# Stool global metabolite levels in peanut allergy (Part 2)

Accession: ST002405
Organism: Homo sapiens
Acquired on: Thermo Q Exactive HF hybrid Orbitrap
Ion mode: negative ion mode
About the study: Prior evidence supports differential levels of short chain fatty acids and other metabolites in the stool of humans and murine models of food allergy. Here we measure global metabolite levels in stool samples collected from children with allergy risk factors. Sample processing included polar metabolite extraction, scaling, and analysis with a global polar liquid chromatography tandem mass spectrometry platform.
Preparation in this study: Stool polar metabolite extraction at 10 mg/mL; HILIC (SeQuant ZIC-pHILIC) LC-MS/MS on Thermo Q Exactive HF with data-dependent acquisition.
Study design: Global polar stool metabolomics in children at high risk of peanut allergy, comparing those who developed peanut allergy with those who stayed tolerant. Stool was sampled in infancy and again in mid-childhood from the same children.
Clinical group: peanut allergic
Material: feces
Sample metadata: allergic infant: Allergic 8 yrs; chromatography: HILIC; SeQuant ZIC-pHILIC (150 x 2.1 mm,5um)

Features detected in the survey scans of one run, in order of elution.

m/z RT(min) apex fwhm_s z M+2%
356.904 26.22 9.6e4 25 - -
559.813 26.22 5.0e4 14 - -
128.034 26.22 5.0e4 18 - -
347.885 26.24 2.5e5 30 - -
180.958 26.24 2.3e5 32 - -
246.930 26.24 1.2e5 371 - -
150.962 26.24 1.2e5 21 - -
612.796 26.24 1.2e5 32 - -
312.914 26.24 8.5e4 21 - -
824.725 26.24 7.5e4 27 - -
268.924 26.24 7.3e4 19 - -
168.972 26.24 7.1e4 23 - -
235.170 26.24 6.7e4 36 - -
176.071 26.24 5.6e4 49 - -
262.907 26.24 4.9e4 28 - -
145.983 26.26 1.9e5 20 - -
367.881 26.26 1.7e5 30 - -
222.914 26.26 1.5e5 32 - -
115.075 26.26 1.2e5 40 - -
124.001 26.26 9.9e4 15 - -
506.832 26.26 9.3e4 32 - -
190.954 26.26 7.7e4 20 - -
665.778 26.26 5.0e4 20 - -
128.980 26.26 4.7e4 32 - -
105.935 26.26 4.4e4 12 - -
100.966 26.28 1.6e5 28 - -
250.940 26.28 7.5e4 21 - -
484.850 26.28 6.4e4 36 - -
409.867 26.28 5.9e4 42 - -
166.917 26.28 5.8e4 24 - -
101.060 26.28 5.8e4 35 - -
122.942 26.28 5.7e4 23 - -
189.942 26.31 6.5e4 21 - -
718.760 26.31 5.8e4 20 - -
142.962 26.33 4.5e4 15 - -
145.007 26.35 6.2e4 6 - -
144.944 26.35 5.7e4 22 - -
100.001 26.35 5.3e4 19 - -
122.992 26.35 4.7e4 6 - -
166.996 26.35 4.6e4 9 - -
166.919 26.35 4.4e4 14 - -
101.980 26.37 8.6e4 19 - -
91.039 26.39 7.3e4 35 - -
128.035 26.39 4.9e4 28 - -
101.003 26.41 1.4e5 10 - -
129.055 26.41 5.2e4 9 - -
142.962 26.41 4.8e4 16 - -
93.018 26.41 4.6e4 20 - -
101.023 26.43 4.6e4 7 - -
88.039 26.47 6.9e4 19 - -
389.870 26.47 5.4e4 30 - -
303.903 26.49 7.3e4 45 2 -
87.008 26.49 5.7e4 96 - -
98.966 26.49 4.9e4 34 - -
336.888 26.51 7.4e4 105 2 -
344.877 26.51 5.5e4 104 - -
100.967 26.53 9.5e4 9 - -
89.008 26.55 9.3e4 11 - -
101.003 26.55 8.0e4 9 - -
89.039 26.57 9.4e4 5 - -
100.966 26.62 6.7e4 6 - -
115.076 26.68 9.4e4 33 - -
89.038 26.72 8.9e4 13 - -
91.039 26.72 6.7e4 9 - -
129.055 26.72 4.6e4 28 - -
89.008 26.79 9.1e4 8 - -
101.023 26.79 5.0e4 23 - -
92.021 26.81 7.1e4 71 - -
89.039 26.83 9.3e4 12 - -
91.039 26.83 7.7e4 16 - -
134.960 26.85 9.6e4 82 - -
312.902 26.85 5.9e4 393 - -
247.912 26.89 5.4e4 25 - -
88.039 26.92 7.1e4 57 - -
101.060 26.94 6.3e4 62 - -
101.023 26.98 5.2e4 16 - -
76.990 27.02 5.9e4 55 - -
100.967 27.07 4.6e4 31 - -
92.033 27.07 4.4e4 48 - -
89.008 27.09 9.2e4 7 - -
101.023 27.11 5.8e4 29 - -
90.027 27.20 1.6e5 129 - -
244.905 27.20 4.6e4 12 - -
95.979 27.23 5.9e4 35 - -
204.913 27.25 1.7e5 25 - -
121.029 27.25 1.4e5 90 - -
162.939 27.32 5.9e4 62 - -
89.008 27.34 1.0e5 7 - -
128.034 27.36 5.0e4 22 - -
116.935 27.38 6.2e4 14 - -
161.952 27.40 1.8e5 7 - -
101.060 27.43 6.2e4 23 - -
159.965 27.43 5.4e4 8 - -
98.966 27.43 4.7e4 56 - -
89.008 27.45 1.1e5 6 - -
101.023 27.45 5.9e4 30 - -
97.983 27.48 9.7e4 8 - -
129.055 27.48 6.1e4 25 - -
115.076 27.50 1.1e5 44 - -
117.962 27.50 9.9e4 10 - -
184.929 27.50 6.3e4 41 - -
161.956 27.50 4.6e4 15 - -
177.931 27.53 2.7e5 8 - -
74.967 27.53 9.3e4 8 - -
166.054 27.53 8.0e4 151 - -
93.018 27.53 5.7e4 15 - -
240.883 27.53 5.0e4 33 - -
75.007 27.53 4.6e4 11 - -
160.912 27.55 2.3e5 11 - -
116.935 27.57 1.5e5 15 - -
115.076 27.57 8.0e4 7 - -
118.963 27.57 7.0e4 15 - -
96.002 27.57 6.0e4 26 - -
119.001 27.59 2.6e5 16 - -
276.853 27.59 2.5e5 28 - -
117.954 27.59 8.9e4 19 - -
158.937 27.59 8.3e4 18 - -
244.910 27.59 5.9e4 25 - -
101.060 27.59 5.7e4 9 - -
157.940 27.59 5.6e4 13 - -
244.893 27.59 5.0e4 26 - -
100.964 27.61 2.5e5 32 - -
536.730 27.61 1.7e5 18 - -
376.771 27.61 1.1e5 17 - -
322.842 27.61 8.7e4 24 - -
294.851 27.61 8.6e4 24 - -
512.685 27.61 7.5e4 17 - -
636.686 27.61 7.3e4 16 - -
238.876 27.61 6.8e4 18 - -
174.985 27.61 6.4e4 31 - -
638.685 27.61 5.6e4 11 - -
414.766 27.61 5.3e4 22 - -
340.814 27.61 5.2e4 14 - -
138.991 27.61 4.7e4 23 - -
514.683 27.61 4.7e4 9 - -
89.039 27.64 1.1e5 23 - -
159.965 27.64 1.1e5 23 2 -
474.730 27.64 1.1e5 18 - -
198.956 27.64 9.9e4 22 - -
140.005 27.64 9.5e4 15 - -
198.855 27.64 9.0e4 14 - -
139.945 27.64 8.6e4 17 - -
98.966 27.64 5.6e4 30 - -
282.888 27.66 2.0e5 33 - -
123.980 27.66 1.5e5 13 - -
74.967 27.66 1.4e5 11 - -
115.975 27.66 7.9e4 15 - -
95.968 27.66 6.4e4 24 - -
500.772 27.66 5.5e4 9 - -
129.055 27.66 5.2e4 10 - -
496.712 27.66 4.6e4 24 - -
87.008 27.66 4.5e4 40 - -
161.957 27.66 4.4e4 14 - -
200.941 27.68 2.0e5 42 - -
420.800 27.68 1.7e5 24 - -
358.799 27.68 1.5e5 24 - -
498.774 27.68 1.2e5 20 - -
362.859 27.68 1.1e5 18 - -
244.931 27.68 9.3e4 44 - -
430.740 27.68 8.3e4 18 - -
598.730 27.68 6.7e4 15 - -
174.985 27.68 6.4e4 82 - -
476.728 27.68 5.6e4 11 - -
278.852 27.68 5.6e4 19 - -
422.798 27.68 5.4e4 15 - -
260.880 27.68 5.2e4 70 - -
179.929 27.68 5.1e4 17 - -
282.867 27.68 5.1e4 23 - -
376.797 27.68 4.9e4 8 - -
182.910 27.70 2.5e5 24 - -
160.984 27.70 2.2e5 12 - -
97.983 27.70 1.8e5 18 - -
294.826 27.70 1.6e5 19 - -
254.863 27.70 1.5e5 35 - -
382.844 27.70 1.2e5 28 - -
218.914 27.70 1.1e5 21 - -
240.857 27.70 9.2e4 20 - -
161.944 27.70 8.8e4 38 - -
236.795 27.70 6.9e4 27 - -
236.925 27.70 6.8e4 7 - -
128.034 27.70 6.5e4 9 - -
520.756 27.70 6.2e4 23 - -
194.949 27.70 5.6e4 22 - -
166.936 27.70 5.0e4 40 - -
172.925 27.70 4.9e4 20 - -
458.756 27.70 4.6e4 19 - -
119.001 27.72 2.3e5 8 - -
123.980 27.72 1.0e5 13 - -
256.870 27.72 5.6e4 21 - -
238.885 27.74 2.0e5 35 - -
176.071 27.74 6.7e4 75 - -
235.171 27.74 6.2e4 11 - -
538.729 27.74 6.1e4 18 - -
101.060 27.74 6.1e4 12 - -
116.936 27.76 2.4e5 13 - -
115.076 27.76 8.2e4 39 - -
117.018 27.76 4.7e4 24 - -
140.939 27.76 4.5e4 7 - -
74.993 27.78 2.3e5 7 - -
89.008 27.78 1.1e5 29 - -
74.967 27.78 1.1e5 7 - -
261.909 27.78 9.4e4 26 - -
183.965 27.78 6.2e4 24 - -
72.957 27.80 4.4e4 33 - -
95.979 27.82 6.3e4 28 1 -
128.034 27.82 5.5e4 13 - -
116.981 27.84 1.7e5 6 - -
89.038 27.84 9.1e4 11 - -
134.960 27.84 5.9e4 20 - -
162.953 27.88 1.0e5 14 - -
160.986 27.90 1.5e5 5 - -
119.001 27.90 1.5e5 11 - -
98.966 27.90 6.5e4 14 - -
129.055 27.90 6.4e4 22 - -
161.952 27.92 1.8e5 9 - -
93.034 27.94 2.1e5 12 - -
101.060 27.94 6.1e4 24 - -
160.913 27.96 1.1e5 6 - -
116.982 27.98 1.3e5 7 - -
101.023 27.98 5.8e4 20 - -
117.962 27.98 5.4e4 6 - -
123.980 27.98 4.5e4 10 - -
128.035 28.00 4.7e4 11 - -
93.018 28.00 4.5e4 49 - -
89.008 28.05 9.9e4 15 - -
119.001 28.07 4.8e4 5 - -
129.055 28.11 4.8e4 37 - -
134.960 28.13 9.0e4 21 - -
116.935 28.13 5.3e4 14 - -
174.985 28.15 4.5e4 22 - -
93.018 28.22 4.4e4 38 - -
89.008 28.24 9.3e4 13 - -
101.024 28.26 6.2e4 13 - -
116.071 28.33 1.1e5 16 - -
89.038 28.33 8.6e4 11 - -
89.008 28.35 8.7e4 16 - -
143.107 28.37 1.6e5 131 - -
122.967 28.37 7.4e4 14 - -
121.029 28.39 1.5e5 35 - -
115.076 28.39 9.2e4 21 - -
101.060 28.39 6.0e4 28 - -
161.045 28.48 4.5e4 9 - -
121.029 28.53 1.3e5 8 - -
122.967 28.55 8.9e4 9 - -
76.990 28.55 5.2e4 35 - -
89.008 28.57 9.0e4 7 - -
89.008 28.64 8.9e4 8 - -
162.959 28.64 6.9e4 13 - -
89.038 28.66 9.3e4 12 - -
76.990 28.66 6.2e4 26 - -
89.039 28.79 8.3e4 8 - -
122.967 28.81 1.3e5 22 - -
93.000 28.83 9.2e4 82 - -
101.023 28.83 5.2e4 27 - -
93.018 28.83 4.6e4 35 - -
121.029 28.89 1.4e5 62 - -
89.038 28.89 9.5e4 13 - -
89.009 28.94 7.2e4 8 - -
134.960 28.96 1.2e5 56 - -
101.060 28.98 6.4e4 73 - -
171.139 28.98 5.0e4 40 - -
89.008 29.02 9.7e4 9 - -
115.076 29.07 9.3e4 43 - -
91.039 29.07 8.5e4 102 - -
76.990 29.07 5.5e4 5 - -
116.959 29.07 5.4e4 20 - -
89.009 29.11 8.9e4 5 - -
129.055 29.11 4.5e4 27 - -
134.960 29.20 1.2e5 5 - -
89.039 29.22 7.9e4 17 - -
122.967 29.29 1.1e5 29 - -
89.038 29.35 9.7e4 10 - -
134.960 29.37 1.1e5 18 - -
93.000 29.37 8.8e4 39 - -
93.018 29.39 4.8e4 10 - -
91.039 29.52 6.8e4 9 - -
171.138 29.59 4.4e4 21 - -
134.960 29.68 1.1e5 19 - -
89.038 29.77 9.5e4 9 - -
89.008 29.79 9.0e4 4 - -
